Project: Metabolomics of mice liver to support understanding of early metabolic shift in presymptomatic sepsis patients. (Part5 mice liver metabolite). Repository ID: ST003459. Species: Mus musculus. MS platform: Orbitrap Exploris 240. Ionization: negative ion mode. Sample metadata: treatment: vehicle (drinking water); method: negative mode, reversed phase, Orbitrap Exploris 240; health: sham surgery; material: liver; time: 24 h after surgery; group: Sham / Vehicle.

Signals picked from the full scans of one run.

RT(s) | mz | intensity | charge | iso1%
379 | 789.318 | 7.0e4 | - | -
379 | 362.054 | 6.9e4 | - | -
379 | 265.133 | 6.7e4 | - | -
379 | 432.037 | 5.1e4 | - | -
379 | 342.058 | 4.9e4 | - | -
379 | 415.220 | 4.5e4 | - | -
379 | 542.999 | 4.5e4 | - | -
379 | 465.056 | 4.4e4 | - | -
380 | 102.949 | 3.1e5 | - | -
380 | 378.203 | 2.1e5 | - | -
380 | 390.167 | 1.5e5 | - | -
380 | 764.926 | 5.9e4 | 2 | 91
380 | 333.077 | 5.4e4 | - | -
380 | 438.074 | 4.6e4 | - | -
380 | 267.081 | 1.5e5 | - | -
380 | 687.312 | 8.0e4 | - | -
381 | 290.115 | 3.0e5 | - | -
381 | 741.406 | 4.4e4 | - | -
382 | 462.182 | 3.0e5 | - | -
382 | 165.019 | 2.0e5 | - | -
382 | 869.453 | 1.0e5 | - | -
382 | 458.226 | 9.6e4 | - | -
382 | 121.029 | 9.0e4 | - | -
382 | 639.362 | 7.4e4 | - | -
382 | 910.464 | 6.6e4 | - | -
382 | 505.192 | 6.2e4 | - | -
382 | 724.879 | 6.0e4 | - | -
382 | 201.889 | 4.6e4 | - | -
382 | 259.130 | 2.1e5 | - | -
382 | 408.063 | 1.6e5 | - | -
382 | 317.126 | 1.3e5 | - | -
382 | 398.034 | 8.7e4 | - | -
382 | 471.189 | 8.0e4 | - | -
382 | 679.822 | 7.7e4 | - | -
382 | 804.901 | 7.5e4 | 2 | 80
382 | 845.439 | 6.2e4 | - | -
382 | 394.198 | 4.4e4 | - | -
382 | 823.360 | 4.4e4 | - | -
382 | 485.223 | 4.2e4 | - | -
383 | 102.949 | 3.3e5 | - | -
383 | 327.135 | 2.4e5 | - | -
383 | 331.141 | 1.3e5 | - | -
383 | 771.962 | 9.9e4 | 2 | 102
383 | 803.367 | 8.3e4 | 2 | 96
383 | 260.104 | 4.8e4 | - | -
383 | 271.929 | 4.7e4 | - | -
383 | 755.368 | 4.7e4 | - | -
384 | 364.188 | 1.8e5 | 1 | 21
384 | 138.907 | 1.2e5 | - | -
384 | 808.477 | 8.5e4 | 2 | 100
384 | 243.890 | 6.8e4 | - | -
384 | 401.204 | 5.7e4 | - | -
384 | 831.479 | 5.6e4 | 2 | 92
384 | 274.120 | 1.3e5 | - | -
384 | 372.214 | 1.0e5 | - | -
384 | 773.347 | 6.1e4 | - | -
384 | 727.867 | 4.2e4 | - | -
385 | 277.123 | 3.0e5 | - | -
385 | 647.327 | 2.8e5 | 2 | 82
385 | 313.100 | 1.8e5 | - | -
385 | 418.124 | 1.4e5 | - | -
385 | 300.193 | 1.3e5 | - | -
385 | 699.406 | 1.2e5 | - | -
385 | 340.118 | 9.7e4 | - | -
385 | 385.246 | 9.0e4 | - | -
385 | 406.050 | 8.7e4 | - | -
385 | 414.186 | 8.7e4 | - | -
385 | 315.096 | 6.6e4 | - | -
385 | 499.238 | 5.3e4 | - | -
385 | 336.170 | 4.9e4 | - | -
386 | 832.470 | 1.9e5 | 1 | 46
386 | 537.242 | 1.1e5 | - | -
386 | 92.920 | 8.9e4 | - | -
386 | 784.379 | 8.5e4 | 2 | 104
386 | 478.181 | 5.2e4 | - | -
386 | 410.176 | 4.7e4 | - | -
386 | 407.144 | 1.4e5 | - | -
386 | 390.170 | 8.8e4 | - | -
386 | 740.406 | 5.4e4 | - | -
386 | 804.425 | 4.9e4 | 2 | 101
386 | 689.411 | 4.3e4 | - | -
386 | 715.824 | 4.2e4 | - | -
387 | 377.041 | 2.7e5 | 1 | 13
387 | 158.082 | 1.9e5 | - | -
387 | 268.096 | 1.8e5 | - | -
387 | 438.073 | 1.5e5 | - | -
387 | 765.933 | 8.9e4 | 2 | 114
387 | 428.045 | 8.6e4 | - | -
387 | 588.251 | 8.5e4 | - | -
387 | 383.047 | 8.0e4 | - | -
387 | 393.076 | 7.5e4 | - | -
387 | 422.193 | 7.4e4 | - | -
387 | 369.010 | 7.3e4 | - | -
387 | 528.230 | 6.4e4 | - | -
387 | 273.034 | 6.1e4 | - | -
387 | 361.138 | 5.9e4 | - | -
387 | 278.125 | 5.7e4 | - | -
387 | 346.198 | 5.3e4 | - | -
387 | 474.258 | 4.9e4 | - | -
387 | 450.213 | 4.8e4 | - | -
387 | 882.956 | 4.4e4 | - | -
388 | 367.013 | 2.3e5 | - | -
388 | 213.964 | 1.4e5 | - | -
388 | 314.209 | 1.3e5 | - | -
388 | 332.125 | 1.2e5 | - | -
388 | 366.180 | 1.2e5 | - | -
388 | 562.288 | 1.1e5 | - | -
388 | 393.199 | 8.5e4 | - | -
388 | 389.187 | 4.9e4 | - | -
388 | 428.202 | 4.7e4 | - | -
388 | 102.949 | 3.3e5 | - | -
388 | 348.160 | 7.1e4 | - | -
388 | 428.288 | 6.4e4 | - | -
388 | 246.992 | 6.4e4 | - | -
388 | 848.417 | 6.2e4 | 2 | 91
388 | 390.134 | 4.3e4 | - | -
389 | 388.094 | 3.3e5 | - | -
389 | 357.214 | 2.2e5 | - | -
389 | 378.065 | 1.9e5 | - | -
389 | 890.977 | 8.1e4 | 2 | 68
389 | 476.169 | 7.0e4 | - | -
389 | 495.119 | 6.4e4 | - | -
389 | 362.139 | 6.4e4 | - | -
389 | 486.258 | 5.2e4 | - | -
389 | 446.158 | 4.7e4 | - | -
389 | 471.208 | 4.4e4 | - | -
390 | 531.279 | 3.3e5 | - | -
390 | 505.307 | 2.7e5 | - | -
390 | 504.260 | 2.6e5 | 1 | 41
390 | 398.018 | 1.8e5 | - | -
390 | 514.288 | 1.6e5 | - | -
390 | 829.448 | 1.6e5 | - | -
390 | 332.165 | 1.4e5 | - | -
390 | 385.993 | 1.3e5 | - | -
390 | 375.170 | 1.1e5 | - | -
390 | 351.024 | 1.0e5 | - | -
390 | 387.001 | 1.0e5 | - | -
390 | 768.406 | 8.7e4 | - | -
390 | 360.045 | 7.3e4 | - | -
390 | 754.448 | 2.6e5 | 1 | 34
390 | 456.294 | 2.1e5 | - | -
390 | 361.053 | 1.6e5 | 1 | 29
390 | 468.283 | 1.3e5 | - | -
390 | 329.115 | 1.1e5 | - | -
390 | 271.166 | 1.0e5 | - | -
390 | 387.990 | 9.4e4 | - | -
390 | 607.358 | 7.4e4 | - | -
390 | 297.106 | 6.8e4 | - | -
390 | 448.242 | 6.1e4 | - | -
391 | 307.130 | 2.9e5 | - | -
391 | 318.110 | 1.0e5 | - | -
391 | 421.223 | 8.8e4 | - | -
391 | 392.219 | 8.8e4 | - | -
391 | 390.002 | 7.6e4 | - | -
391 | 793.437 | 6.1e4 | - | -
391 | 257.049 | 5.7e4 | - | -
391 | 399.273 | 4.8e4 | - | -
392 | 377.133 | 2.6e5 | - | -
392 | 363.065 | 2.0e5 | - | -
392 | 499.239 | 1.9e5 | 1 | 21
392 | 331.128 | 1.4e5 | - | -
392 | 389.013 | 1.3e5 | - | -
392 | 353.036 | 1.2e5 | - | -
392 | 522.206 | 1.2e5 | - | -
392 | 388.005 | 1.1e5 | - | -
392 | 365.065 | 1.0e5 | - | -
392 | 544.299 | 1.0e5 | - | -
392 | 399.115 | 9.8e4 | - | -
392 | 649.394 | 8.1e4 | - | -
392 | 364.188 | 7.5e4 | - | -
392 | 796.361 | 7.3e4 | - | -
392 | 151.040 | 7.2e4 | - | -
392 | 391.009 | 6.6e4 | - | -
392 | 390.170 | 6.3e4 | - | -
392 | 431.053 | 6.0e4 | - | -
392 | 476.050 | 4.9e4 | - | -
392 | 489.236 | 2.4e5 | - | -
392 | 358.198 | 2.4e5 | - | -
392 | 188.093 | 1.8e5 | - | -
392 | 440.035 | 1.6e5 | - | -
392 | 785.899 | 1.5e5 | 2 | 84
392 | 709.877 | 1.5e5 | 2 | 76
392 | 655.416 | 9.4e4 | - | -
392 | 598.235 | 8.5e4 | - | -
392 | 430.006 | 8.4e4 | - | -
392 | 867.453 | 8.2e4 | 2 | 72
392 | 409.105 | 7.2e4 | - | -
392 | 520.218 | 6.2e4 | - | -
392 | 478.181 | 5.8e4 | - | -
392 | 137.024 | 5.4e4 | - | -
393 | 419.197 | 2.2e5 | - | -
393 | 385.246 | 2.1e5 | 1 | 26
393 | 780.918 | 1.4e5 | 2 | 90
393 | 535.203 | 1.2e5 | - | -
393 | 457.191 | 7.3e4 | - | -
394 | 102.949 | 3.4e5 | - | -
394 | 343.199 | 3.0e5 | - | -
394 | 330.204 | 3.4e5 | - | -
394 | 632.319 | 3.1e5 | - | -
394 | 642.347 | 2.5e5 | - | -
394 | 599.198 | 2.0e5 | - | -
394 | 659.338 | 1.9e5 | - | -
394 | 444.196 | 1.4e5 | - | -
394 | 779.389 | 1.0e5 | 2 | 73
394 | 472.278 | 7.4e4 | - | -
395 | 654.335 | 2.7e5 | 2 | 62
395 | 316.188 | 2.2e5 | - | -
395 | 514.300 | 1.5e5 | - | -
395 | 531.210 | 1.1e5 | - | -
395 | 521.181 | 9.7e4 | - | -
395 | 334.177 | 9.3e4 | 1 | 22
395 | 548.200 | 7.5e4 | - | -
395 | 431.215 | 7.1e4 | - | -
396 | 357.164 | 3.2e5 | - | -
396 | 343.096 | 2.7e5 | - | -
396 | 576.239 | 2.4e5 | 1 | 53
396 | 931.454 | 2.2e5 | 1 | 49
396 | 544.372 | 2.1e5 | - | -
396 | 368.036 | 2.0e5 | - | -
396 | 311.159 | 1.9e5 | - | -
396 | 333.068 | 1.8e5 | - | -
396 | 369.044 | 1.4e5 | - | -
396 | 342.088 | 1.4e5 | - | -
396 | 571.315 | 1.4e5 | - | -
396 | 375.171 | 1.3e5 | - | -
396 | 379.146 | 1.2e5 | - | -
396 | 345.096 | 1.2e5 | - | -
396 | 384.099 | 1.0e5 | - | -
396 | 370.033 | 1.0e5 | - | -
396 | 386.099 | 1.0e5 | - | -
396 | 411.084 | 9.0e4 | - | -
396 | 359.140 | 8.1e4 | - | -
396 | 470.310 | 8.0e4 | - | -
396 | 489.027 | 7.7e4 | - | -
396 | 401.071 | 7.6e4 | - | -
396 | 371.040 | 7.2e4 | - | -
396 | 458.262 | 6.6e4 | - | -
396 | 764.426 | 6.3e4 | - | -
396 | 279.148 | 5.9e4 | - | -
396 | 335.065 | 5.8e4 | - | -
396 | 924.430 | 5.7e4 | 2 | 85
396 | 332.060 | 5.3e4 | - | -
396 | 392.050 | 5.0e4 | - | -
396 | 376.070 | 4.2e4 | - | -
396 | 458.212 | 2.2e5 | 1 | 22
396 | 344.183 | 2.1e5 | - | -
396 | 380.196 | 1.6e5 | - | -
396 | 414.186 | 1.5e5 | - | -
396 | 286.177 | 1.1e5 | - | -
396 | 713.420 | 8.5e4 | - | -
396 | 390.225 | 8.2e4 | - | -
396 | 578.357 | 7.5e4 | - | -
396 | 653.399 | 6.9e4 | - | -
396 | 416.194 | 6.5e4 | - | -
396 | 448.170 | 6.3e4 | - | -
396 | 501.247 | 6.2e4 | - | -
396 | 380.183 | 5.5e4 | - | -
396 | 344.219 | 5.1e4 | - | -
397 | 530.187 | 3.0e5 | 1 | 20
397 | 371.266 | 2.3e5 | 1 | 16
397 | 479.190 | 1.5e5 | - | -
397 | 480.139 | 1.3e5 | - | -
397 | 725.316 | 1.0e5 | 2 | 69
397 | 644.306 | 9.0e4 | - | -
397 | 475.177 | 7.6e4 | - | -
397 | 452.170 | 7.4e4 | - | -
397 | 370.154 | 5.1e4 | - | -
397 | 380.230 | 5.0e4 | - | -
398 | 754.401 | 1.9e5 | 2 | 82
398 | 680.817 | 1.3e5 | 2 | 67
398 | 348.193 | 8.1e4 | - | -
398 | 705.408 | 7.5e4 | - | -
398 | 607.308 | 7.4e4 | - | -
398 | 793.408 | 7.1e4 | - | -
398 | 804.881 | 5.7e4 | - | -
398 | 770.394 | 5.2e4 | - | -
398 | 525.341 | 2.1e5 | - | -
398 | 259.130 | 1.8e5 | - | -
398 | 489.124 | 1.2e5 | - | -
398 | 375.131 | 1.1e5 | - | -
398 | 253.919 | 7.7e4 | - | -
398 | 192.067 | 7.2e4 | - | -
398 | 858.459 | 6.7e4 | - | -
399 | 326.209 | 2.7e5 | - | -
399 | 865.019 | 9.5e4 | 2 | 104
399 | 421.209 | 8.3e4 | - | -
399 | 440.202 | 6.4e4 | - | -
399 | 888.022 | 6.1e4 | - | -
399 | 474.171 | 5.9e4 | - | -
399 | 829.447 | 5.5e4 | - | -
400 | 897.453 | 2.5e5 | 2 | 90
400 | 904.960 | 2.2e5 | 2 | 133
400 | 314.209 | 2.1e5 | - | -
400 | 360.214 | 1.9e5 | - | -
400 | 371.230 | 1.7e5 | - | -
400 | 350.185 | 1.7e5 | - | -
400 | 428.202 | 1.7e5 | - | -
400 | 430.181 | 1.4e5 | - | -
400 | 485.223 | 1.2e5 | - | -
400 | 159.066 | 1.2e5 | - | -
400 | 279.084 | 1.1e5 | - | -
400 | 443.251 | 9.9e4 | - | -
400 | 241.119 | 7.8e4 | - | -
400 | 920.455 | 6.7e4 | 2 | 77
400 | 895.466 | 5.6e4 | 2 | 64
400 | 352.182 | 5.1e4 | - | -
400 | 373.188 | 3.4e5 | - | -
400 | 328.224 | 2.6e5 | - | -
400 | 575.266 | 1.6e5 | 2 | 69
400 | 429.236 | 1.2e5 | - | -
400 | 456.283 | 1.1e5 | - | -
400 | 445.231 | 7.9e4 | - | -
400 | 490.184 | 5.1e4 | - | -
401 | 784.441 | 3.0e5 | - | -
401 | 368.036 | 2.6e5 | - | -
401 | 342.088 | 1.9e5 | - | -
401 | 384.100 | 1.8e5 | - | -
401 | 386.099 | 1.6e5 | - | -
401 | 558.388 | 1.6e5 | 1 | 32
401 | 345.096 | 1.6e5 | - | -
401 | 370.033 | 1.5e5 | - | -
401 | 369.044 | 1.5e5 | - | -
401 | 670.312 | 1.4e5 | - | -
401 | 279.148 | 1.4e5 | - | -
401 | 540.262 | 1.3e5 | - | -
401 | 548.270 | 1.2e5 | 1 | 42
401 | 359.140 | 1.1e5 | - | -
401 | 529.300 | 1.0e5 | - | -
401 | 401.071 | 1.0e5 | - | -
401 | 146.961 | 8.8e4 | - | -
401 | 489.027 | 8.8e4 | - | -
401 | 456.081 | 8.7e4 | - | -
401 | 392.183 | 7.8e4 | - | -
401 | 376.070 | 7.8e4 | - | -
401 | 335.065 | 7.8e4 | - | -
401 | 543.269 | 6.4e4 | - | -
401 | 786.382 | 6.2e4 | - | -
401 | 373.129 | 4.6e4 | - | -
401 | 912.468 | 4.3e4 | - | -
402 | 102.949 | 3.1e5 | - | -
402 | 333.068 | 2.2e5 | - | -
402 | 539.291 | 2.1e5 | - | -
402 | 379.146 | 1.9e5 | - | -
402 | 619.307 | 1.9e5 | - | -
402 | 505.304 | 1.4e5 | - | -
402 | 701.892 | 1.4e5 | 2 | 102
402 | 411.083 | 1.3e5 | - | -
402 | 371.041 | 1.1e5 | - | -
402 | 364.188 | 9.9e4 | - | -
402 | 244.168 | 8.4e4 | - | -
402 | 287.179 | 7.1e4 | - | -
402 | 409.091 | 5.7e4 | - | -
402 | 301.140 | 4.9e4 | - | -
402 | 366.180 | 1.7e5 | - | -
402 | 393.199 | 1.6e5 | 1 | 23
402 | 394.158 | 1.3e5 | - | -
402 | 657.846 | 1.3e5 | 2 | 78
402 | 286.177 | 1.1e5 | - | -
402 | 421.177 | 9.5e4 | - | -
402 | 503.180 | 9.0e4 | - | -
402 | 440.035 | 8.8e4 | - | -
402 | 487.109 | 7.6e4 | - | -
402 | 786.894 | 7.5e4 | 2 | 75
402 | 389.186 | 5.8e4 | - | -
402 | 429.121 | 5.2e4 | - | -
402 | 559.259 | 5.1e4 | - | -
402 | 426.168 | 5.1e4 | - | -
402 | 368.177 | 4.8e4 | - | -
402 | 452.183 | 4.3e4 | - | -
403 | 840.952 | 8.3e4 | - | -
403 | 521.335 | 8.3e4 | - | -
403 | 435.239 | 7.7e4 | - | -
403 | 608.367 | 4.9e4 | - | -
403 | 641.342 | 4.4e4 | - | -
404 | 479.299 | 1.2e5 | - | -
404 | 529.213 | 1.1e5 | - | -
404 | 332.165 | 1.1e5 | - | -
404 | 405.251 | 1.0e5 | - | -
404 | 415.220 | 9.8e4 | - | -
404 | 131.071 | 7.5e4 | - | -
404 | 446.158 | 4.6e4 | - | -
404 | 431.195 | 4.5e4 | - | -
404 | 517.195 | 4.5e4 | - | -
404 | 478.214 | 4.3e4 | - | -
404 | 102.949 | 3.1e5 | - | -
404 | 371.230 | 1.4e5 | - | -
404 | 350.172 | 8.9e4 | - | -
404 | 225.008 | 8.6e4 | - | -
404 | 121.029 | 8.1e4 | - | -
405 | 334.178 | 1.1e5 | - | -
405 | 879.447 | 9.6e4 | 2 | 76
405 | 563.297 | 9.1e4 | - | -
405 | 487.160 | 8.2e4 | - | -
405 | 413.241 | 8.1e4 | - | -
405 | 753.883 | 8.0e4 | 2 | 89
405 | 207.012 | 8.0e4 | - | -
405 | 452.238 | 7.3e4 | - | -
405 | 374.222 | 7.2e4 | - | -
405 | 401.241 | 6.9e4 | - | -
405 | 384.250 | 6.4e4 | - | -
